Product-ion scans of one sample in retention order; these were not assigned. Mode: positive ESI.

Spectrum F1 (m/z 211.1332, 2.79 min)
mass = 83.0455 93.0679 95.0506 99.0437 107.0873 109.0631 109.1000 113.0984 119.0871 127.0745 128.1458 133.0621 135.0801 135.1190 149.0257 150.0978 151.0712 151.1119 153.0915 162.0291 169.0422 169.1239 170.1296 175.1165 175.1473 183.0755 192.1396 192.1810 193.0478 193.0851 193.1232 194.0937 194.1359 195.0662 195.0993 211.1354
norm. int. = 1891 2810 2686 7515 1915 2761 1592 1741 1493 1716 1741 1891 1567 1891 1841 1493 2462 2761 6719 1915 1567 5249 1692 1741 2438 1567 1642 1666 2015 1716 3083 1766 1816 1741 1940 10000

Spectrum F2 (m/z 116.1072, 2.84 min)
mass = 98.1005 111.1072 116.1074
norm. int. = 883 90 10000

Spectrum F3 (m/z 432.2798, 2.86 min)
mass = 89.0578 121.0665 133.0875 134.0900 140.0801 168.9986 177.1110 193.0954 193.1219 197.0788 207.0108 207.1024 209.0803 214.0663 219.1191 221.1383 227.0888 229.1113 245.0877 249.1105 250.0851 251.1268 254.1084 257.0479 258.1278 265.1376 281.0935 283.1838 296.0632 305.1245 343.1550 349.1135 389.1348 415.2563 417.2471 432.2816
norm. int. = 2598 3411 7944 2598 2325 2480 5542 3877 2673 2325 2791 2751 4807 2673 2441 2559 2559 3140 2404 3218 2598 4380 2520 3604 2559 3721 2673 2559 2559 2365 2404 2441 2559 9146 3953 10000

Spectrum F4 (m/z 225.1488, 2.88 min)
mass = 93.0687 95.0499 95.0866 97.0655 99.0445 107.0860 109.0631 113.0582 119.0858 131.0843 133.0712 133.0964 137.0589 143.0676 149.0945 150.0991 151.1127 155.0669 166.1647 167.0725 179.1040 179.1505 181.0496 189.0934 203.0455 203.0908 204.0751 205.0902 207.0451 207.0708 207.1401 208.1423 209.0794 209.1523 215.0418 225.1462
norm. int. = 4557 2316 2758 2683 6877 3567 2536 2316 5000 2904 2205 2500 2242 2427 2389 2831 5625 3307 2536 3638 3785 2609 3676 2500 2316 2500 3125 2389 2389 2278 3751 5625 3969 5072 2242 10000

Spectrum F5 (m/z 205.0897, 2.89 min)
mass = 75.0447 95.0860 96.0457 98.9766 101.0223 106.0467 107.0852 117.0414 123.0373 123.0790 124.1136 130.0930 135.0808 140.1177 141.0941 143.0819 145.0959 147.0831 149.0984 151.0723 159.1029 160.1065 161.0650 162.0645 169.0853 169.1221 170.0958 171.0966 172.0955 183.0753 187.0986 188.1055 189.0355 195.0717 202.0835 205.0899
norm. int. = 1454 1185 1239 1257 1041 844 969 1418 1149 1670 772 1005 790 952 1221 952 844 1005 2406 754 1005 1167 2585 1095 1903 1077 808 1131 1041 1041 1095 1616 1095 808 1437 10000

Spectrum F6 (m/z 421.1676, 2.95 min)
mass = 81.0323 85.0374 121.1000 151.0540 153.0593 191.0665 205.0838 206.0847 217.0860 220.0323 221.0745 235.0879 236.1083 239.0846 239.1256 242.0716 249.1093 251.1195 259.1253 265.1010 275.1391 279.1536 294.0927 305.1524 319.1364 334.1081 355.1178 363.1640 364.1628 375.1602 383.1499 384.1532 403.1492 404.0958 419.1924 421.1681
norm. int. = 202 245 205 202 284 215 324 377 284 228 212 255 311 228 317 228 268 228 205 281 208 241 228 248 255 238 212 1561 403 314 218 212 301 278 208 10000

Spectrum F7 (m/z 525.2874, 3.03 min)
mass = 107.0482 124.0427 137.0621 173.0607 177.0932 181.0491 185.0809 199.0576 218.9014 219.1023 234.1836 237.1115 257.0972 259.0966 265.1087 265.1417 267.1151 267.1559 268.1599 281.1334 283.1486 284.1564 285.1165 287.1217 295.1198 297.1647 307.1100 307.1416 309.1468 325.1450 327.1542 347.1587 388.1667 411.1882 523.2420 525.2869
norm. int. = 374 429 1090 374 435 2517 518 617 391 1316 396 617 457 402 529 622 485 1542 573 1448 2280 765 429 396 573 1261 634 634 380 710 1289 468 429 402 474 10000

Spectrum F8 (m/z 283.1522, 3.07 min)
mass = 95.0524 97.1028 99.0437 108.0543 112.0880 123.0386 123.0793 125.0634 137.1032 140.0590 147.1242 155.1052 167.1093 171.1242 183.1027 189.0900 190.0922 193.0869 197.0454 199.1015 207.0825 209.1163 213.0438 223.1338 225.1161 229.1235 247.1321 249.1126 249.1456 253.0919 257.0782 265.0667 265.1425 267.1546 268.1114 283.1513
norm. int. = 706 718 694 765 729 1941 1482 718 800 741 941 765 753 965 1353 706 706 741 753 765 753 906 776 1317 1306 988 1306 800 859 836 800 765 2388 1447 729 10000

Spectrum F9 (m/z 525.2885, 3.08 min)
mass = 87.0457 137.0634 152.0355 163.0765 169.0463 181.0490 182.0601 185.0820 201.0901 209.1014 219.1005 225.1046 229.0804 238.0778 247.0480 263.0896 265.1386 267.1568 268.1626 271.1178 275.0898 277.1074 281.1356 283.1510 283.2175 295.1512 297.1621 307.1125 311.1323 317.0935 327.1596 345.1644 349.1434 522.2184 523.2685 525.2885
norm. int. = 263 277 257 348 327 1432 405 358 257 307 682 304 314 307 257 304 919 1713 618 476 348 378 733 925 287 334 476 321 257 294 740 270 274 297 297 10000

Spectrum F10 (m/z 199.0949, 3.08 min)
mass = 82.0737 95.0480 108.0874 109.1005 109.9994 110.0995 113.0604 117.0092 121.0986 123.0815 135.0802 138.0663 139.1125 140.0449 140.0661 141.0560 143.0701 153.0865 154.9765 155.0672 155.1042 157.0823 159.1020 163.0760 163.1318 168.0409 170.1530 180.1436 181.1213 181.1573 182.0843 182.1353 183.1454 188.0884 197.0901 199.0925
norm. int. = 2074 2234 1197 1543 1862 1437 1329 1489 1197 1622 3325 1676 1329 3164 1197 1835 1197 1755 1676 1383 1329 1410 1356 1304 1383 1968 1462 2048 2500 1304 1277 1462 1462 1489 2128 10000

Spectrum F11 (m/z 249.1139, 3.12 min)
mass = 95.0838 107.0708 117.0925 125.0968 130.0817 133.0805 134.0938 152.0527 157.0872 159.0804 161.1025 162.1025 175.1015 177.1288 179.0682 181.0824 183.0787 185.1178 187.0742 189.0437 189.0893 193.1220 195.1440 205.0893 207.0502 213.1060 214.1184 219.1045 227.1038 229.1336 231.1228 232.1240 233.0708 233.1553 240.0952 249.1164
norm. int. = 483 490 817 451 457 549 497 483 620 646 757 477 862 470 817 470 829 640 516 667 941 679 686 1659 509 817 738 497 1470 555 934 653 692 836 568 10000

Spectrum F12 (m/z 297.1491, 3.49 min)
mass = 95.0837 99.0815 107.0485 109.0657 121.0302 125.0597 126.0562 129.0657 133.0640 137.1289 146.0604 149.0624 149.0925 155.1028 157.0524 159.1098 165.0648 175.1112 177.0934 193.1182 199.0773 211.0736 211.1060 225.0917 235.1339 237.0888 251.1055 257.2505 261.1268 277.1767 278.0953 278.1781 279.1362 279.1907 281.1479 297.1456
norm. int. = 2063 1915 5122 1362 1400 1583 1362 1749 9780 1658 1547 2247 1381 2045 1473 1400 2100 2100 1934 2118 1437 5415 2375 1418 1381 4292 1749 2173 1565 2081 1603 1824 10000 2266 1621 5249

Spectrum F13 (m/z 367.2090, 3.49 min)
mass = 95.0528 97.0656 109.0617 109.0975 111.0793 121.0630 141.0949 143.1011 156.1385 165.0899 168.1028 183.0965 185.1136 186.1168 189.0947 199.1581 205.1263 206.1322 209.1152 218.1287 225.1429 249.1422 251.1274 252.0793 268.1831 290.1414 323.1815 332.2034 333.2089 349.2033 349.2418 350.1965 350.2378 351.2165 365.1921 367.2089
norm. int. = 652 728 1180 1155 737 645 812 652 837 795 645 670 7817 1272 920 619 711 1004 904 645 627 787 904 963 636 661 686 1146 661 1808 745 1222 929 686 4377 10000

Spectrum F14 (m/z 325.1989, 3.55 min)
mass = 89.0622 95.0508 107.0523 113.1302 123.0793 133.0634 137.0596 137.0954 147.0808 147.1181 151.0444 151.0737 163.0761 167.0450 181.0518 182.0476 185.1268 187.1264 193.1183 207.1397 227.1645 235.1379 248.1116 263.1121 273.1117 285.0706 289.1815 291.1947 295.1317 301.0774 307.1205 307.1987 308.1889 309.2086 323.1433 325.1985
norm. int. = 634 651 677 634 703 1345 2231 790 677 738 625 1198 1284 695 2231 946 868 651 668 1423 1423 842 738 946 1059 677 999 798 1172 1632 1094 886 634 920 1537 10000

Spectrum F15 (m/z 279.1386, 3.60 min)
mass = 98.1044 107.0491 109.0651 109.1005 116.9619 133.0644 136.0798 142.0755 147.1186 149.0251 161.1320 175.0658 183.1468 184.0964 186.0653 187.1598 197.1766 199.1174 201.0929 207.0796 209.0065 211.0737 212.0739 219.1427 221.1190 223.0726 223.0951 225.0922 237.0880 245.0522 251.1065 261.1259 261.1858 262.1504 267.0974 279.1349
norm. int. = 2377 3765 2377 3147 2346 4321 2191 2964 2993 2346 2253 2130 2130 2284 2346 2253 2253 2284 2346 3057 2253 5493 3611 2314 2654 2377 2561 4875 4136 2314 4507 2191 2625 2500 3550 10000

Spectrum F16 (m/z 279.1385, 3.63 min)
mass = 107.0536 107.0832 111.0402 123.0837 125.0959 127.0783 133.0667 135.0815 137.0517 147.0828 149.0251 150.1344 161.1421 166.0624 167.0913 178.0146 179.0788 187.1114 200.1180 207.0717 208.0744 209.0797 211.0737 211.1388 212.0764 224.0821 225.0902 231.0822 233.0564 233.1171 237.0850 248.0959 257.0942 261.1300 261.1546 277.1455
norm. int. = 2778 4165 4165 2564 2848 3418 3524 4913 2705 2740 2600 2740 3167 3916 2954 3986 2564 2600 2705 2564 2919 2527 7156 2527 3454 2740 10000 2527 2848 3346 5983 3597 3275 3667 5232 3132

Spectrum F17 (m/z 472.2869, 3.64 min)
mass = 87.0432 89.0590 90.0616 101.0284 101.0589 102.0676 107.0833 117.0924 133.0858 142.0952 146.0926 155.1008 177.1122 178.1125 199.1264 200.1300 214.0666 221.0836 221.1389 227.1375 239.1495 243.1545 244.1586 254.1363 256.1803 265.1617 267.1208 293.1702 307.1515 309.1913 320.1900 428.2680 435.1429 469.2708 470.2513 472.2901
norm. int. = 1170 6714 1455 836 1033 2605 1249 905 10000 1101 1573 3472 9243 1151 3884 826 1082 983 5337 974 1307 1465 1210 1210 875 1809 836 875 856 1091 914 1062 856 905 914 1239

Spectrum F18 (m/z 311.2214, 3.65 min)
mass = 97.0669 99.0415 99.0781 105.0682 127.0740 127.1070 135.0833 143.1077 147.0785 151.0405 155.0855 157.0976 165.1287 167.1420 169.0849 171.1147 177.1252 183.0998 189.1247 193.1587 205.0962 209.1499 211.1671 237.0934 251.2032 275.2008 276.1627 277.1753 293.1445 293.1742 293.2082 294.2146 295.1292 309.1645 309.2108 309.2166
norm. int. = 5513 4292 6025 3267 7754 5474 10000 4094 3701 6182 3662 3464 3582 5630 3662 4055 4055 3938 4055 4292 3188 4763 6377 4883 3857 8110 3347 4094 4055 5000 3662 7715 4487 3503 3188 3582

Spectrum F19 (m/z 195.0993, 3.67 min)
mass = 96.0440 98.0691 110.0475 111.0811 120.0764 121.0959 122.1052 123.0795 125.0969 129.0907 131.9729 133.0737 135.0834 137.0592 137.0941 142.9989 149.0210 149.0695 149.0938 151.1133 155.0361 158.0607 161.0944 162.0597 162.0901 164.0703 167.0632 168.1390 171.9524 176.1514 177.1078 177.1324 177.1586 185.1609 192.0766 195.1018
norm. int. = 1710 2162 1646 1968 1581 1613 1710 2032 1871 1484 2000 2097 1451 1742 1484 1838 1484 1355 1451 1968 1355 2290 1290 1355 2097 1581 1774 1322 1387 2000 1903 2162 2000 1677 2129 10000

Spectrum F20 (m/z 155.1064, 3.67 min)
mass = 81.0683 83.0855 85.0248 85.0638 91.0565 93.0670 94.0766 95.0513 95.0852 96.0888 109.0155 109.0674 109.1004 109.9286 110.1029 111.0769 112.9676 113.9565 119.0846 120.0285 121.1003 127.0703 132.0415 137.0942 139.0376 139.1126 143.0750 145.0675 155.1085
norm. int. = 1079 1682 1523 1904 1777 793 1111 1777 5430 3682 920 1682 7173 508 1079 2031 1206 1333 1682 1777 1365 1682 1936 4919 1841 1587 1270 1587 10000

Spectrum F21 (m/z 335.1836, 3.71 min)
mass = 95.0854 99.0836 107.0483 107.0819 119.0351 125.0938 141.0863 149.1374 151.0947 163.1523 168.0822 175.1080 177.0548 181.0496 192.0753 193.0503 199.1273 211.1272 223.0597 224.1031 228.1088 240.9987 241.1131 258.0547 265.2029 270.1107 289.2295 312.1518 314.1535 316.1805 317.1027 317.1715 318.1762 333.1660 333.1971 335.1826
norm. int. = 899 1086 1349 911 949 1136 911 849 1074 861 1074 899 824 1261 824 874 849 812 861 874 1573 1024 961 849 812 824 861 836 1011 986 824 824 836 1385 1349 10000

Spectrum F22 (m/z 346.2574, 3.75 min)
mass = 93.0688 97.0675 102.0580 109.0693 121.0695 121.1023 124.1181 125.0990 127.0804 129.0566 142.1323 151.0755 155.1106 173.1189 175.1078 181.1198 184.1332 189.0975 191.0760 192.0827 203.1267 209.0812 211.1354 214.1062 249.1915 254.1413 268.1178 275.1973 291.1946 293.2116 294.2054 309.2133 311.2208 316.1669 327.1747 346.2589
norm. int. = 1172 811 844 1063 1139 909 964 1577 986 887 811 920 920 865 1063 1074 1522 800 1085 887 898 898 1008 909 887 1063 876 800 1348 1687 953 822 1775 1260 1401 10000

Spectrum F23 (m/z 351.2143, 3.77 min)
mass = 85.0632 106.0366 109.0676 109.1016 111.0799 123.0440 131.0836 147.1170 151.0949 173.1325 177.0574 190.0894 194.0846 195.1218 205.1330 207.1009 211.1354 217.0699 221.1500 222.1549 233.1717 236.1042 241.1992 251.1237 293.1711 296.2378 297.1830 299.1912 317.2094 333.1678 333.2043 333.2298 335.1240 335.2162 349.1995 351.2136
norm. int. = 657 409 346 356 424 414 390 331 468 336 346 341 438 370 385 652 955 399 599 380 346 346 375 360 482 336 687 434 916 726 760 580 619 536 1720 10000

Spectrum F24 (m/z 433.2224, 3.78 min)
mass = 89.0588 95.0845 107.0497 121.0673 131.0467 133.0844 137.0955 143.1043 146.0896 147.0811 155.0953 159.0809 166.0938 167.0665 173.0985 177.1150 187.1113 189.1278 199.0710 203.0697 204.0779 213.1282 221.1383 235.1676 249.1488 264.1321 272.1237 307.1693 308.1667 319.1732 349.1795 361.1780 362.1841 379.1925 431.2273 433.2182
norm. int. = 2617 1627 3477 1875 3398 2123 1498 1354 1758 1406 1615 1810 1237 2188 1211 1276 2539 2629 1471 2266 1315 1523 1263 1797 1185 1367 1471 10000 2474 1666 3582 5649 2084 1588 5376 1523

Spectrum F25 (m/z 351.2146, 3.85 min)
mass = 89.0604 99.0439 101.0594 113.0541 127.0761 138.0687 139.1111 149.1010 153.0914 163.1319 165.1293 167.1068 181.0893 183.1041 195.1080 201.1442 207.1386 212.1409 233.1573 235.1095 237.1380 243.0864 246.1490 257.1602 271.1539 277.1049 292.2821 315.1954 317.2082 331.2077 333.2046 334.2102 335.1804 347.0960 349.1967 351.2137
norm. int. = 654 528 413 402 448 476 453 632 413 390 402 500 425 500 442 471 488 396 764 402 408 419 557 465 419 562 436 505 568 637 1057 390 654 597 2817 10000

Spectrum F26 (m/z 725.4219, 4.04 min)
mass = 89.0590 115.1010 117.0911 124.0795 131.0683 133.0851 134.0846 144.0748 166.0910 177.1112 199.1272 207.0625 210.1155 221.1408 223.0923 249.1462 265.1608 344.2574 351.2118 367.1331 367.1647 381.2017 383.1786 395.2415 471.2229 496.8069 525.2974 555.2899 713.9193 721.4446 722.3939 722.9388 723.2038 723.3781 723.4473 725.4147
norm. int. = 5327 2021 4836 3196 2021 10000 3689 3662 2268 5464 2515 2268 7788 3525 2377 3115 3606 2213 5410 3115 2622 2896 2515 2158 2050 2103 2405 2186 2295 2103 2678 3989 3389 2487 2542 7402

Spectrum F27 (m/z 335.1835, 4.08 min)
mass = 79.0582 91.0565 109.1040 117.0544 126.0704 129.0612 133.0855 136.0764 138.0524 147.0785 149.1326 160.1369 161.0943 167.0731 175.1133 179.1162 181.0571 181.0905 185.1352 191.1133 195.1237 201.1292 203.1506 207.1122 213.1659 214.0550 229.1392 247.1795 257.1964 265.1640 277.1463 315.2341 317.2150 322.0875 333.1985 335.1830
norm. int. = 481 481 358 414 322 358 701 332 338 327 383 353 557 342 338 322 322 373 383 358 552 491 327 399 578 378 552 348 716 342 388 429 501 470 670 10000

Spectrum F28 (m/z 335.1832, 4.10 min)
mass = 99.1132 119.0828 124.0650 141.0536 143.0677 147.0794 149.1034 155.0726 157.0524 159.1170 171.1164 173.1012 177.1156 179.1086 183.0997 195.1228 195.1496 209.0410 217.0613 224.1208 229.1449 235.0881 237.1808 248.1168 254.1826 259.1543 260.1025 269.1182 288.0692 293.1664 301.1516 318.1823 331.2221 333.1559 333.2048 335.1833
norm. int. = 403 621 535 558 356 380 403 385 408 391 380 437 454 391 471 690 391 385 391 380 862 621 362 368 431 477 368 489 362 587 425 362 489 420 811 10000

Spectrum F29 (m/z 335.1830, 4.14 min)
mass = 74.8915 115.0732 125.0978 133.1034 137.1311 141.0607 145.1104 149.0945 150.0881 151.0834 161.0614 163.1140 164.0599 165.1267 177.9791 179.0751 199.0710 209.1617 229.1486 236.1378 251.0985 253.1859 254.1889 257.1437 263.1282 275.1821 277.1729 278.1184 299.1981 307.2152 316.2406 317.1725 318.1795 319.1874 333.1675 335.1833
norm. int. = 322 332 338 369 312 353 363 369 509 327 348 332 348 327 322 410 317 623 768 421 312 457 363 452 338 348 550 332 322 446 353 555 550 836 389 10000

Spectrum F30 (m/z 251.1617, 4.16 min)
mass = 83.0835 85.0778 123.0815 123.1124 131.0852 133.1050 137.0939 149.0936 155.1151 169.0862 177.0918 182.1138 187.0048 189.0274 189.1626 191.1416 191.1819 193.1238 193.1542 195.1357 196.1005 202.0554 204.0582 207.0367 210.0886 212.9162 215.1090 215.1395 217.1571 222.1519 233.1049 233.1559 235.1682 238.1124 249.1450 251.1618
norm. int. = 293 275 275 472 280 328 389 258 315 262 284 341 253 253 310 437 271 258 337 284 253 297 288 271 293 280 302 258 638 354 288 643 800 319 454 10000

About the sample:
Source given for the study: environmental samples
Mass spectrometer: maXis
Study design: MS/MS data were collected from surfaces inside houses along a gradient of urbanization in the Amazon. Samples are from walls and floors in kitchens, bedrooms and living rooms of villages.
Sample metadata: material: house surface swab; setting: houses along an urbanization gradient, Amazon
Dataset: Amazon urbanization - housing analysis
Keywords: urbanization, housing, Amazon, environment
